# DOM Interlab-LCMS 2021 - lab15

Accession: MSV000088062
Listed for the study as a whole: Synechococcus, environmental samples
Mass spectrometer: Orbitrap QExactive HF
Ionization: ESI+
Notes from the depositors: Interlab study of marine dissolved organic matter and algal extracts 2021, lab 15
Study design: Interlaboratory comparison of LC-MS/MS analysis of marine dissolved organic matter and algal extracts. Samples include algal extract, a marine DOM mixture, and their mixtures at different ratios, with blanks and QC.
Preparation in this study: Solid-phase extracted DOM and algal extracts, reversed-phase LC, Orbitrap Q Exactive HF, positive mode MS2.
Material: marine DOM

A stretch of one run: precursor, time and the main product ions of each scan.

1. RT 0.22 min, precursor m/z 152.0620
69.9437 (384), 92.0500 (334), 92.9009 (761), 96.0893 (347), 110.0604 (999), 122.9788 (299), 124.0759 (718), 128.9868 (899), 129.9789 (338), 134.0599 (686)

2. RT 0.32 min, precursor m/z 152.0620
52.9543 (275), 54.9775 (255), 74.0829 (277), 78.0873 (322), 92.9009 (999), 110.0604 (338), 124.0759 (843), 124.1127 (396), 128.9868 (552), 133.9268 (363), 134.0602 (581), 135.8614 (359)

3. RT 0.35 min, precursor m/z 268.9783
149.1029 (8), 155.0841 (9), 195.1173 (11), 213.0904 (10), 223.1476 (10), 227.1428 (14), 245.8868 (10), 253.9559 (10), 268.9785 (999)

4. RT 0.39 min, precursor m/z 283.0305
73.0132 (170), 138.0813 (155), 195.1169 (176), 225.1266 (224), 265.1224 (161), 267.0000 (182), 268.9781 (999), 283.0309 (226)

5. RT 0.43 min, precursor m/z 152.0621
69.0832 (273), 69.9436 (396), 89.0736 (286), 92.9009 (792), 107.0862 (286), 108.0985 (341), 110.0603 (742), 110.9113 (292), 124.0220 (441), 124.0760 (999), 124.1125 (332), 128.9868 (386), 129.9792 (542), 134.0600 (550)

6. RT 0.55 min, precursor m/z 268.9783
190.1808 (5), 226.2033 (6), 230.9984 (5), 245.8880 (7), 253.9556 (9), 268.9784 (999)

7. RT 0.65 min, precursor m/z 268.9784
53.9253 (6), 123.0689 (6), 199.0205 (6), 199.1120 (7), 209.0956 (10), 209.1328 (7), 215.1737 (5), 222.7864 (8), 223.1126 (6), 245.8866 (8), 251.1072 (8), 253.9554 (13), 268.9785 (999)

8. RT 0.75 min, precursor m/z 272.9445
56.8900 (125), 58.0348 (130), 59.0363 (125), 96.9224 (277), 187.0579 (999), 213.0901 (263), 241.0878 (179)

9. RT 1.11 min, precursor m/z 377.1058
58.0658 (8), 150.8966 (8), 156.0661 (7), 187.0578 (15), 199.0214 (20), 199.0583 (7), 201.0735 (288), 217.0684 (38), 217.8474 (40), 231.0842 (17), 303.3316 (36), 331.1302 (7), 345.0789 (36), 345.1144 (39), 354.0767 (12), 359.0938 (52), 359.1214 (11), 377.1050 (999)

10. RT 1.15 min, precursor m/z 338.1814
58.0660 (92), 74.0608 (86), 88.0764 (147), 98.0607 (38), 112.0761 (39), 118.0867 (131), 130.0864 (64), 131.0704 (43), 144.1021 (178), 160.0970 (238), 174.1126 (64), 204.1235 (60), 256.1179 (68), 274.1284 (41), 288.1446 (121), 306.1547 (330), 320.1707 (199), 338.1796 (999)

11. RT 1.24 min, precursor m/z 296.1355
180.1020 (24), 236.0918 (7), 250.1441 (6), 278.1018 (11), 278.1234 (12), 278.1392 (11), 278.1747 (7), 296.1351 (999)

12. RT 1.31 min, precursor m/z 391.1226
201.0736 (52), 213.0377 (11), 219.9095 (12), 219.9213 (14), 245.0639 (10), 251.1030 (11), 283.0935 (10), 303.3323 (25), 326.1118 (17), 332.1220 (12), 345.1104 (21), 347.1247 (12), 347.1431 (38), 358.1397 (14), 359.0948 (136), 373.1086 (21), 373.1395 (12), 391.1218 (999)

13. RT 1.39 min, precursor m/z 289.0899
152.0708 (7), 209.0925 (6), 230.1030 (9), 243.0654 (5), 243.1136 (9), 245.1288 (8), 257.1137 (7), 261.1241 (7), 271.1082 (39), 271.1281 (16), 271.1450 (7), 272.1285 (6), 289.0900 (999)

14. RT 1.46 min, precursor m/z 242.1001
182.1177 (8), 196.1333 (6), 224.1282 (8), 242.1002 (999)

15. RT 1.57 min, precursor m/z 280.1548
192.1016 (7), 194.1172 (7), 206.0814 (6), 206.1170 (6), 212.0913 (10), 220.0961 (8), 220.1327 (10), 234.0756 (7), 234.1127 (12), 234.1485 (11), 236.1637 (6), 244.0962 (6), 244.1328 (6), 248.0912 (6), 262.0706 (6), 262.1065 (25), 262.1414 (18), 280.1536 (999)

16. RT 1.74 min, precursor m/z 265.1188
87.0448 (28), 104.9686 (11), 122.0718 (13), 162.0918 (10), 176.9897 (9), 177.1028 (9), 179.0814 (18), 203.1181 (12), 205.0977 (24), 219.0770 (9), 219.1126 (31), 221.1285 (21), 229.0976 (25), 233.0926 (11), 247.0721 (15), 247.1076 (178), 247.1434 (16), 265.1174 (999)

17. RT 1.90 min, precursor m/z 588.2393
150.0551 (96), 163.0629 (132), 164.0710 (125), 178.0862 (110), 210.0763 (113), 221.0750 (165), 222.0761 (740), 224.0919 (999), 235.1078 (115), 238.1076 (367), 279.0970 (102), 303.3283 (101), 303.3472 (86), 347.1452 (506), 488.1658 (280), 520.1924 (705), 552.2168 (235), 588.2402 (479)

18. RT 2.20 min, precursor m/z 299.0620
209.0960 (8), 225.0907 (14), 227.1068 (7), 239.1043 (12), 253.0858 (21), 253.1226 (10), 255.0988 (13), 266.9990 (7), 271.0597 (8), 271.0962 (11), 271.1328 (9), 281.0506 (33), 281.0799 (7), 281.1144 (10), 281.1498 (9), 283.0306 (87), 284.1370 (10), 299.0621 (999)

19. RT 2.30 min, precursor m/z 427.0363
197.0559 (16), 212.0556 (23), 213.0871 (19), 223.1079 (15), 239.1025 (19), 241.1190 (22), 244.0816 (22), 251.1025 (12), 253.1187 (15), 254.0903 (15), 257.0769 (11), 269.1133 (416), 271.1288 (173), 283.1290 (21), 285.1082 (44), 299.1241 (59), 300.1314 (26), 427.0362 (999)

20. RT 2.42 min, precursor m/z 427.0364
197.0556 (18), 212.0554 (32), 213.0874 (21), 223.0712 (15), 223.1078 (22), 239.1028 (18), 241.1186 (21), 244.0821 (28), 253.1180 (16), 269.1132 (466), 271.1289 (219), 283.1287 (21), 285.1080 (31), 299.1237 (72), 300.1321 (22), 303.3370 (15), 409.1242 (14), 427.0362 (999)

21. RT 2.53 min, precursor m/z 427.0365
197.0558 (15), 212.0553 (29), 213.0874 (19), 223.0717 (17), 223.1080 (16), 239.1033 (20), 241.1187 (28), 244.0820 (21), 251.1025 (15), 253.1185 (21), 257.0768 (15), 269.1133 (455), 271.1289 (203), 283.1296 (21), 285.1082 (31), 299.1238 (63), 300.1320 (14), 427.0363 (999)

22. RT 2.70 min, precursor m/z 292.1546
162.0918 (22), 204.1011 (10), 218.0799 (11), 219.2141 (17), 220.0963 (9), 230.1172 (10), 232.0958 (16), 246.0749 (14), 246.1121 (32), 246.1478 (11), 248.1263 (12), 264.0853 (11), 264.1227 (19), 274.0706 (11), 274.1068 (47), 274.1245 (10), 274.1423 (48), 292.1533 (999)

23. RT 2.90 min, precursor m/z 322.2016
123.1047 (17), 140.1070 (6), 192.1751 (20), 208.0463 (9), 248.0915 (6), 258.0761 (6), 262.1067 (10), 276.0861 (8), 276.1225 (8), 277.1185 (5), 290.1012 (6), 299.0620 (39), 303.3451 (7), 304.1157 (13), 304.1351 (5), 304.1545 (7), 304.1912 (14), 322.2014 (999)

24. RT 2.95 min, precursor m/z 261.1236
61.0114 (168), 93.0704 (111), 95.0861 (814), 105.0372 (100), 119.0859 (143), 173.0964 (106), 177.1276 (107), 187.0754 (129), 201.0659 (103), 201.0908 (127), 215.0706 (146), 215.1068 (198), 215.1182 (138), 217.1336 (218), 229.0969 (231), 233.1288 (140), 243.0647 (93), 243.1131 (999)

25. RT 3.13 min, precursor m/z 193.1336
119.0858 (6), 133.0648 (7), 133.1014 (5), 147.0807 (12), 151.0756 (7), 151.0867 (8), 152.0946 (10), 165.0549 (8), 165.0912 (6), 165.1023 (5), 166.0610 (9), 175.0759 (9), 175.0867 (5), 176.0706 (17), 193.1338 (999)

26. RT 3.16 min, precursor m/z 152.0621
110.0604 (859), 124.0760 (999), 134.0602 (290)

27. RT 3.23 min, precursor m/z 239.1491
126.0913 (257), 155.0853 (298), 179.0334 (459), 179.0697 (529), 179.0805 (290), 183.0798 (443), 183.1165 (312), 193.0964 (305), 194.1173 (314), 197.0955 (283), 197.1325 (305), 207.0758 (524), 211.0602 (268), 211.0747 (795), 211.1120 (820), 219.9070 (385), 221.0923 (511), 221.1280 (999)

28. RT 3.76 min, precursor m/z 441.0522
211.0717 (23), 223.1081 (25), 226.0710 (25), 227.1030 (17), 237.0872 (21), 239.1023 (15), 241.1183 (17), 251.1028 (17), 253.1183 (26), 258.0975 (26), 267.1335 (24), 271.0927 (18), 283.1289 (410), 285.1446 (230), 299.1240 (43), 313.1396 (64), 314.1469 (24), 441.0518 (999)

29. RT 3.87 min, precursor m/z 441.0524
211.0714 (19), 223.1079 (27), 226.0714 (32), 239.1029 (18), 253.1180 (29), 258.0970 (28), 265.1178 (22), 267.1340 (29), 268.1058 (18), 271.0927 (25), 283.1289 (408), 285.1446 (238), 297.1443 (19), 299.1241 (32), 303.3348 (21), 313.1395 (61), 314.1467 (22), 441.0518 (999)

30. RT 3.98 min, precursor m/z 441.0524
211.0718 (27), 223.1079 (31), 226.0712 (24), 227.1031 (17), 237.0872 (21), 241.1188 (17), 253.1185 (27), 258.0975 (23), 265.1188 (16), 267.1337 (19), 271.0927 (26), 283.1291 (443), 285.1448 (226), 297.1449 (21), 299.1241 (44), 313.1399 (80), 314.1476 (14), 441.0522 (999)

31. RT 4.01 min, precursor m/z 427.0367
212.0556 (31), 213.0866 (19), 223.0717 (16), 223.1080 (15), 239.1028 (27), 241.1187 (25), 244.0821 (24), 251.1031 (16), 253.1184 (21), 257.0768 (18), 269.1134 (429), 271.1290 (199), 283.1299 (21), 285.1082 (37), 299.1240 (63), 300.1324 (19), 303.3357 (16), 427.0365 (999)

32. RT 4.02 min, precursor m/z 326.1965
220.0965 (10), 234.1128 (10), 238.1796 (11), 248.0922 (11), 252.1228 (10), 252.1595 (18), 262.1071 (16), 266.1385 (18), 280.1177 (17), 280.1541 (13), 280.1909 (17), 290.1021 (17), 294.0975 (12), 308.1127 (42), 308.1307 (14), 308.1500 (21), 308.1857 (29), 326.1961 (999)

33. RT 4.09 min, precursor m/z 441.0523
211.0716 (19), 213.0869 (15), 223.1084 (34), 226.0714 (29), 227.1031 (23), 241.1186 (18), 253.1178 (23), 258.0970 (20), 265.1186 (16), 267.1339 (24), 271.0934 (22), 283.1291 (471), 285.1448 (260), 297.1449 (26), 299.1239 (44), 313.1397 (66), 314.1469 (27), 441.0520 (999)

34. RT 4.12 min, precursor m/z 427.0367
197.0557 (20), 212.0555 (36), 213.0873 (22), 223.1082 (21), 239.1032 (24), 241.1187 (22), 251.1025 (18), 253.1183 (22), 257.0776 (21), 269.1134 (438), 271.1289 (209), 283.1293 (24), 285.1084 (39), 299.1237 (72), 300.1314 (27), 303.3399 (19), 409.1251 (21), 427.0363 (999)

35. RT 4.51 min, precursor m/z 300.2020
148.0760 (295), 180.1022 (327), 185.0958 (273), 219.8801 (544), 222.0766 (333), 222.1122 (560), 226.1439 (428), 239.0711 (254), 240.0650 (309), 240.1007 (312), 240.1233 (372), 240.1599 (999), 268.1175 (471), 272.0919 (479), 282.0759 (321), 282.1482 (533), 282.1698 (274), 284.0302 (401)

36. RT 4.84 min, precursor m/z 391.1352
168.0657 (181), 220.8091 (148), 255.1013 (141), 257.0805 (127), 303.3385 (235), 313.1178 (243), 317.1161 (129), 331.0951 (126), 331.1302 (350), 345.1091 (229), 345.1447 (298), 347.1604 (176), 359.1255 (249), 363.1562 (161), 373.1010 (331), 373.1392 (999), 373.1763 (191), 374.1231 (147)

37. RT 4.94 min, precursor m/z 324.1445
178.0864 (31), 218.1177 (59), 228.1018 (30), 232.0970 (31), 246.1126 (242), 260.0919 (30), 260.1277 (30), 264.1227 (88), 274.1074 (135), 278.1025 (54), 278.1381 (51), 288.1225 (31), 292.1179 (375), 306.0970 (63), 306.1340 (118), 306.1521 (40), 306.1707 (54), 324.1429 (999)

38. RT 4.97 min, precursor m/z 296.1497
74.0243 (22), 132.0811 (26), 149.0963 (55), 160.0759 (32), 165.0912 (70), 190.1226 (37), 191.1068 (33), 192.1020 (92), 208.1332 (49), 222.1126 (24), 222.1488 (21), 232.1333 (29), 238.1075 (45), 250.1438 (206), 254.1386 (57), 278.1028 (36), 278.1381 (33), 296.1483 (999)

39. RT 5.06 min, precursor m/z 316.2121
62.0608 (71), 81.0705 (57), 84.0815 (27), 102.0918 (999), 115.0393 (44), 123.1171 (335), 128.1072 (49), 133.0497 (30), 184.1696 (47), 298.1425 (31), 316.2102 (961)

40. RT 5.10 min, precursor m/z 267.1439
195.0797 (259), 207.1010 (273), 207.1128 (464), 211.0745 (380), 211.1108 (395), 221.0947 (552), 221.1290 (403), 223.0745 (257), 223.1109 (260), 225.0910 (455), 231.1495 (627), 235.1072 (397), 239.0701 (524), 239.1060 (966), 239.1413 (292), 249.0885 (492), 249.1224 (759), 249.1595 (999)

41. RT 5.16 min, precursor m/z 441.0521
211.0715 (28), 219.1503 (21), 223.1074 (32), 226.0709 (31), 237.0869 (22), 251.1026 (19), 253.1179 (24), 258.0970 (28), 267.1340 (26), 271.0920 (30), 283.1288 (464), 285.1444 (248), 297.1447 (21), 299.1235 (44), 303.3388 (23), 313.1395 (87), 314.1469 (25), 441.0516 (999)

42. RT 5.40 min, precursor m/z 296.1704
162.1028 (399), 190.0861 (255), 218.0804 (211), 218.1181 (285), 222.1116 (261), 222.1488 (550), 236.0914 (343), 236.1640 (237), 246.1124 (529), 250.1071 (446), 250.1434 (333), 252.1228 (270), 264.0865 (271), 264.1217 (524), 278.1025 (671), 278.1385 (999), 278.1566 (236), 278.1742 (718)

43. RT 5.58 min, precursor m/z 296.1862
180.1021 (12), 204.1022 (12), 218.0815 (11), 218.1179 (14), 222.1489 (45), 236.0919 (19), 236.1279 (19), 236.1646 (15), 246.1126 (17), 250.1068 (18), 250.1804 (13), 264.0869 (15), 264.1229 (44), 264.1578 (14), 278.1028 (22), 278.1385 (40), 278.1748 (21), 296.1857 (999)

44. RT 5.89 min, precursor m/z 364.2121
125.0600 (20), 180.1022 (34), 194.1176 (16), 203.1071 (17), 272.1273 (14), 286.1071 (22), 290.1753 (15), 304.1163 (30), 318.1323 (28), 328.1273 (18), 332.1101 (27), 332.1461 (20), 336.1440 (16), 346.1238 (37), 346.1377 (27), 346.1642 (26), 346.2005 (22), 364.2098 (999)

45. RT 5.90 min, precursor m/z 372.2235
70.0659 (340), 128.0711 (307), 178.0381 (313), 218.0815 (294), 228.1025 (301), 229.1335 (358), 250.1076 (315), 272.1071 (455), 300.1241 (328), 303.3295 (999), 303.3513 (556), 308.1322 (347), 322.1283 (363), 326.1399 (490), 344.1142 (374), 354.1403 (428), 354.2076 (483), 355.1327 (333)

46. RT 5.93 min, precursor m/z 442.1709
84.0816 (454), 102.0557 (552), 136.0761 (419), 140.0707 (408), 164.0707 (387), 192.0659 (980), 204.1024 (475), 217.0865 (396), 220.8239 (854), 244.1543 (677), 261.1244 (387), 303.3295 (650), 303.3492 (529), 338.0998 (390), 392.1337 (371), 410.1759 (447), 424.1530 (999), 424.1895 (672)

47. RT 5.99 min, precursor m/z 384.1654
206.0813 (376), 246.1127 (366), 274.1077 (506), 278.1024 (436), 292.1181 (455), 303.3397 (819), 306.0978 (449), 306.1339 (531), 320.1138 (539), 324.1076 (624), 324.1439 (440), 334.0932 (518), 334.1284 (529), 338.1232 (397), 352.1020 (403), 352.1392 (999), 366.1195 (834), 366.1542 (712)

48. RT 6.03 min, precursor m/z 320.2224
136.0620 (19), 232.0959 (15), 242.0797 (12), 246.0751 (12), 246.1113 (21), 260.0908 (31), 260.1272 (30), 274.1057 (27), 274.1421 (20), 288.0850 (21), 288.1216 (29), 288.1588 (15), 292.1176 (19), 302.1008 (24), 302.1367 (31), 302.1745 (31), 303.3347 (12), 320.2218 (999)

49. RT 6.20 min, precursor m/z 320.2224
207.0896 (12), 214.0860 (10), 228.1010 (10), 232.0958 (11), 246.1123 (14), 260.0906 (22), 260.1264 (21), 274.1061 (22), 274.1423 (16), 288.0855 (13), 288.1221 (29), 288.1587 (13), 292.1171 (12), 302.1011 (21), 302.1374 (29), 302.1732 (14), 302.2114 (26), 320.2220 (999)

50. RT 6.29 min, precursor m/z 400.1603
98.0606 (522), 116.0710 (629), 180.1023 (407), 182.1178 (999), 254.1143 (491), 255.1162 (432), 258.1119 (431), 303.3445 (779), 326.1597 (500), 350.1223 (521), 354.1397 (837), 356.1593 (410), 365.1224 (508), 368.1305 (416), 372.1085 (452), 372.1457 (603), 382.1365 (844), 382.1808 (660)

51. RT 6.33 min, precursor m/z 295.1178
207.1169 (154), 221.0948 (204), 223.1117 (142), 235.0745 (149), 235.0957 (158), 235.1095 (302), 239.1066 (209), 249.0902 (218), 249.1112 (143), 249.1263 (297), 253.1218 (177), 263.1028 (729), 263.1377 (171), 267.1012 (411), 267.1372 (292), 277.0867 (166), 277.1215 (280), 295.1151 (999)

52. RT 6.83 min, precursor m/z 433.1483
175.0757 (61), 211.1117 (55), 219.9970 (61), 241.0861 (63), 255.1019 (56), 281.1179 (56), 295.0967 (67), 303.3379 (93), 327.1230 (62), 359.1595 (87), 369.1335 (68), 387.1476 (69), 401.1335 (90), 401.1687 (76), 415.1029 (60), 415.1433 (123), 415.1810 (74), 433.1521 (999)

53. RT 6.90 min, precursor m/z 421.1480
173.0964 (50), 215.1068 (65), 217.0861 (49), 227.1070 (53), 241.0863 (47), 243.1019 (46), 255.1015 (69), 269.1178 (47), 297.1130 (65), 301.1436 (58), 303.3379 (68), 325.1069 (46), 361.1422 (67), 389.1303 (81), 389.1731 (91), 403.1437 (85), 403.1855 (62), 421.1507 (999)

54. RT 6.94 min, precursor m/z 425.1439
173.0963 (134), 215.1074 (149), 263.1070 (148), 279.1388 (143), 303.3292 (162), 319.0986 (145), 333.1133 (151), 337.1085 (131), 337.1430 (148), 351.1233 (182), 365.1016 (145), 365.1380 (199), 393.1318 (280), 393.1676 (147), 407.1525 (150), 407.1834 (264), 407.2191 (142), 425.1377 (999)

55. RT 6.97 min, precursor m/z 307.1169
173.0962 (55), 187.0756 (52), 201.0913 (73), 205.0864 (46), 215.1070 (51), 219.1017 (60), 229.0865 (53), 233.0810 (50), 247.0963 (97), 247.1100 (82), 261.1121 (86), 265.1219 (46), 275.1049 (53), 279.1017 (51), 279.1373 (62), 289.1064 (46), 289.1230 (52), 307.1161 (999)

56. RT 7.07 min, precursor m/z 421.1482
189.0912 (51), 213.0911 (50), 227.1066 (60), 251.1065 (47), 255.1018 (51), 273.1121 (50), 283.0961 (60), 297.1124 (47), 303.3434 (74), 343.1167 (46), 357.1335 (54), 361.1271 (63), 361.1431 (46), 389.1336 (109), 389.1706 (72), 403.1420 (83), 403.1842 (79), 421.1494 (999)

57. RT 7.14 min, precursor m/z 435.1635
173.0963 (54), 175.0758 (59), 185.0963 (55), 219.1525 (66), 227.1072 (63), 241.0861 (59), 253.1228 (52), 259.0958 (53), 269.0811 (67), 269.1173 (56), 303.3445 (95), 315.0861 (55), 357.1337 (57), 371.1497 (62), 403.1471 (128), 417.1185 (57), 417.1617 (86), 435.1664 (999)

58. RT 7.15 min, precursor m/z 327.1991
211.1120 (467), 223.1118 (335), 225.0912 (461), 225.1274 (307), 239.1065 (668), 253.0858 (515), 253.1222 (796), 267.0651 (372), 267.1017 (999), 267.1379 (730), 281.1172 (852), 281.1536 (540), 285.1118 (354), 299.0894 (300), 299.1267 (565), 309.1120 (493), 309.1477 (514), 309.1874 (348)

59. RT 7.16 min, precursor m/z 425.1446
220.0365 (690), 227.0707 (456), 227.1069 (456), 267.1381 (583), 277.1230 (484), 291.1373 (503), 303.3409 (999), 319.1337 (488), 351.1223 (457), 351.1579 (632), 361.1434 (553), 365.1404 (686), 365.1736 (511), 379.1542 (572), 381.1703 (471), 393.1331 (452), 397.1637 (462), 407.1841 (630)

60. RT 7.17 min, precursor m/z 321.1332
173.0963 (124), 187.1120 (121), 201.0912 (155), 215.0706 (115), 215.1069 (163), 229.0866 (115), 229.1228 (114), 243.1015 (148), 247.0962 (128), 261.0756 (151), 261.1117 (189), 261.1253 (171), 275.1275 (220), 289.1206 (192), 293.1178 (138), 293.1537 (116), 303.1192 (165), 321.1318 (999)

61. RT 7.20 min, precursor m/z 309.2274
205.1343 (252), 207.1169 (222), 221.0970 (304), 221.1321 (244), 235.1082 (999), 249.0923 (530), 249.1269 (674), 253.1225 (302), 263.1079 (557), 263.1442 (422), 267.1010 (290), 267.1376 (232), 281.0803 (243), 281.1171 (612), 281.1538 (428), 291.1028 (289), 291.1391 (370), 309.2234 (444)

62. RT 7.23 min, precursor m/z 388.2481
112.1125 (19), 138.1277 (7), 145.1012 (7), 192.1743 (8), 303.3395 (7), 314.1026 (8), 326.2841 (10), 328.1203 (14), 328.1553 (9), 342.1352 (14), 342.1719 (8), 356.1512 (9), 360.1470 (9), 360.1811 (6), 370.1303 (17), 370.1674 (16), 370.2737 (16), 388.2480 (999)

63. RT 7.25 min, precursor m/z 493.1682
107.0861 (51), 121.0655 (58), 125.0597 (51), 137.0599 (74), 163.0755 (62), 175.0757 (55), 213.0915 (62), 217.0863 (54), 281.1172 (56), 303.3410 (92), 337.1427 (54), 449.1800 (54), 461.1545 (156), 461.1920 (66), 475.1253 (61), 475.1625 (158), 475.2466 (54), 493.1704 (999)

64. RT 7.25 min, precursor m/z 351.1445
231.1013 (147), 245.0812 (116), 245.1174 (150), 273.1119 (146), 277.1221 (130), 287.1259 (112), 291.1014 (151), 291.1225 (167), 291.1390 (215), 305.1171 (135), 305.1384 (145), 305.1569 (143), 319.1326 (178), 323.1286 (119), 323.1640 (122), 333.1324 (136), 333.1480 (129), 351.1429 (999)

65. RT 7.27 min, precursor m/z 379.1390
173.0963 (58), 213.0907 (74), 227.1063 (69), 231.1024 (68), 245.1177 (52), 255.1014 (64), 259.0959 (76), 273.1113 (68), 287.1280 (66), 301.1061 (99), 303.3452 (52), 319.1172 (60), 319.1327 (73), 333.1487 (55), 347.1259 (88), 347.1613 (56), 361.1237 (73), 379.1342 (999)

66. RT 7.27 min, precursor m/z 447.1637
159.0804 (64), 217.7843 (100), 239.1066 (67), 253.1223 (60), 267.1015 (62), 295.0963 (62), 303.3380 (158), 341.1014 (61), 351.1226 (64), 369.1335 (63), 387.1078 (75), 387.1459 (90), 401.1225 (60), 401.1605 (80), 415.1472 (114), 429.1188 (61), 429.1579 (134), 447.1664 (999)

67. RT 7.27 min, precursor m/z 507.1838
95.0497 (70), 111.0444 (57), 123.0808 (58), 159.0808 (68), 168.0661 (62), 221.0793 (83), 221.0899 (87), 225.0910 (61), 279.1001 (68), 303.3430 (120), 323.1622 (71), 461.1874 (62), 471.1673 (62), 475.1709 (90), 489.1429 (63), 489.1853 (82), 489.2245 (98), 507.1854 (999)

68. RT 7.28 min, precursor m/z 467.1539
83.0498 (57), 86.0605 (94), 114.0917 (54), 187.0749 (55), 205.0863 (66), 219.0638 (140), 225.0900 (49), 239.0692 (63), 265.1222 (61), 283.1322 (49), 303.3288 (87), 303.3489 (65), 375.1597 (50), 385.1395 (52), 435.1253 (48), 435.1779 (63), 449.1917 (72), 467.1526 (999)

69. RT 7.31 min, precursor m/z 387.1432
213.0909 (489), 227.1073 (482), 241.1224 (491), 251.1059 (519), 255.1016 (620), 269.1168 (704), 283.0958 (629), 283.1322 (626), 311.1256 (515), 315.1198 (542), 325.1427 (639), 329.0991 (589), 329.1391 (819), 343.1151 (590), 343.1523 (962), 357.1426 (564), 371.1098 (598), 371.1457 (999)

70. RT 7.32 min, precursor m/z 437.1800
159.0803 (153), 177.0918 (104), 189.0906 (105), 203.0699 (102), 205.0858 (111), 213.0917 (102), 215.1065 (103), 220.0590 (198), 227.1063 (143), 243.1021 (126), 303.3435 (239), 327.1226 (110), 331.1160 (123), 391.1935 (102), 405.1665 (189), 419.1302 (133), 419.1813 (186), 437.1825 (999)

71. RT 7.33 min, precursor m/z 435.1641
109.0652 (53), 121.0651 (52), 123.0806 (53), 143.1181 (60), 173.1288 (73), 213.0907 (53), 227.1067 (53), 239.1066 (56), 255.1016 (65), 265.1233 (52), 297.1489 (52), 303.3300 (98), 303.3510 (52), 403.1500 (91), 417.1197 (53), 417.1581 (78), 417.1995 (51), 435.1651 (999)

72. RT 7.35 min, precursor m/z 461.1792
83.0498 (71), 173.0968 (71), 175.0754 (70), 219.7801 (114), 285.1126 (74), 295.0967 (73), 303.3406 (137), 323.1282 (97), 355.1554 (71), 383.1120 (80), 397.1657 (78), 401.1266 (92), 415.1407 (105), 429.1630 (100), 443.1364 (110), 443.1751 (149), 443.2099 (71), 461.1841 (999)

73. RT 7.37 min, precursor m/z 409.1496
201.0910 (67), 215.1066 (66), 227.1062 (60), 229.0859 (66), 271.0966 (88), 289.1056 (65), 293.1181 (61), 303.1218 (67), 303.3442 (65), 317.1171 (64), 321.1487 (65), 331.1169 (72), 335.1645 (63), 349.1072 (65), 349.1441 (89), 377.1716 (112), 391.1388 (113), 409.1481 (999)

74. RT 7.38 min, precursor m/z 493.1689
119.0861 (55), 135.0808 (56), 201.1240 (109), 205.0865 (54), 213.0916 (53), 217.0857 (55), 231.1343 (63), 239.1057 (55), 257.1174 (49), 303.3387 (85), 323.1279 (74), 355.1204 (54), 387.1430 (53), 461.1914 (63), 475.1634 (116), 475.2026 (52), 475.2874 (67), 493.1700 (999)
